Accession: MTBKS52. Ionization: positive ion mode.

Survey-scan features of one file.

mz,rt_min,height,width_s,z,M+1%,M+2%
141.962,0.54,2.1e2,14,-,-,-
223.990,0.70,7.9e2,4,-,-,-
254.944,0.70,4.3e2,4,-,-,-
111.013,0.70,3.9e2,4,-,-,-
151.038,0.70,3.9e2,4,-,-,-
112.009,0.70,3.7e2,4,-,-,-
225.991,0.70,3.1e2,4,-,-,-
128.022,0.70,2.0e2,4,-,-,-
182.966,0.70,1.5e2,4,-,-,-
268.950,0.70,1.5e2,4,-,-,-
110.002,0.71,1.0e3,5,-,-,-
140.964,0.71,3.4e2,4,-,-,-
200.978,0.71,2.8e2,5,-,-,-
413.886,0.71,1.4e2,4,-,-,-
526.763,0.77,6.5e2,3,-,-,-
914.603,0.77,1.2e2,3,-,-,-
1031.495,0.77,9.7e1,2,-,-,-
962.546,0.78,2.9e2,3,-,-,-
964.545,0.78,2.9e2,3,-,-,-
778.643,0.78,2.3e2,4,-,-,-
1032.537,0.78,1.7e2,3,-,-,-
696.684,0.78,1.6e2,3,-,-,-
1040.516,0.78,1.4e2,2,-,-,-
276.876,0.78,9.8e1,2,-,-,-
290.845,0.79,3.5e3,3,-,-,-
542.733,0.79,2.3e3,4,-,-,-
206.882,0.79,2.1e3,3,-,-,-
458.773,0.79,1.5e3,3,-,-,-
292.848,0.79,1.3e3,3,-,-,-
544.736,0.79,1.2e3,4,-,-,-
460.773,0.79,7.0e2,3,-,-,-
208.888,0.79,6.8e2,4,-,-,-
710.666,0.79,4.5e2,3,-,-,-
794.625,0.79,3.8e2,3,-,-,-
122.925,0.79,1.1e3,4,-,-,-
124.927,0.79,2.2e2,3,-,-,-
212.854,0.81,3.8e2,2,-,-,-
174.894,0.84,2.1e2,5,-,-,-
305.136,0.84,1.5e2,4,-,-,-
130.051,0.85,4.8e2,4,-,-,-
258.113,0.85,3.8e2,4,-,-,-
102.057,0.85,1.4e2,3,-,-,-
147.078,0.86,4.6e2,4,-,-,-
215.020,0.86,1.1e2,4,-,-,-
177.064,0.86,1.0e2,3,-,-,-
159.054,0.89,1.4e2,2,-,-,-
138.055,0.90,5.0e2,3,-,-,-
263.019,0.92,5.7e2,11,-,-,-
116.071,0.92,4.3e2,2,-,-,-
543.134,0.94,1.4e3,4,1,19,-
382.085,0.94,9.5e2,6,-,-,-
383.085,0.94,7.4e2,5,-,-,-
343.126,0.94,4.5e2,2,-,-,-
705.195,0.94,4.0e2,2,-,-,-
145.053,0.94,3.2e2,3,-,-,-
163.064,0.94,2.1e2,3,-,-,-
271.082,0.94,1.2e2,3,-,-,-
127.041,0.95,4.5e2,3,-,-,-
723.206,0.96,5.7e2,3,-,-,-
783.227,0.96,2.1e2,3,-,-,-
883.269,0.96,2.0e2,4,-,-,-
712.205,0.96,1.9e2,3,-,-,-
1054.306,0.96,1.3e2,3,-,-,-
384.080,0.96,1.2e2,5,-,-,-
365.108,0.96,6.8e2,6,-,-,-
739.162,0.96,1.6e2,4,-,-,-
475.177,0.96,1.2e2,3,-,-,-
517.015,0.99,1.1e2,3,-,-,-
230.993,1.01,1.5e2,4,-,-,-
338.101,1.10,2.1e2,8,-,-,-
230.992,1.18,1.2e2,6,-,-,-
230.994,1.18,1.2e2,3,-,-,-
177.042,1.19,2.2e2,6,-,-,-
141.019,1.20,1.1e2,4,-,-,-
118.088,1.28,1.8e2,4,-,-,-
338.102,1.32,1.0e3,3,-,-,-
242.996,1.35,1.2e2,4,-,-,-
150.062,1.42,1.4e2,6,-,-,-
141.961,1.44,9.3e1,3,-,-,-
309.096,1.45,2.3e2,4,-,-,-
308.088,1.45,1.3e3,4,-,-,-
169.014,1.48,2.5e2,3,-,-,-
462.981,1.48,1.1e2,3,-,-,-
169.017,1.49,2.6e2,5,-,-,-
157.018,1.50,1.2e2,4,-,-,-
438.981,1.51,3.4e2,3,-,-,-
129.020,1.51,3.3e2,4,-,-,-
215.018,1.51,3.2e2,4,-,-,-
139.005,1.51,2.3e2,4,-,-,-
230.993,1.51,1.4e2,4,-,-,-
175.027,1.51,1.3e2,3,-,-,-
393.986,1.51,1.7e2,4,-,-,-
165.058,1.66,2.9e2,8,-,-,-
123.047,1.68,1.9e2,7,1,8,-
141.963,1.78,1.1e2,21,-,-,-
322.088,1.82,2.0e2,3,2,28,-
158.964,1.82,1.0e2,7,-,-,-
332.134,1.84,3.0e2,4,-,-,-
165.057,1.88,2.3e2,4,-,-,-
136.080,1.88,1.1e2,3,-,-,-
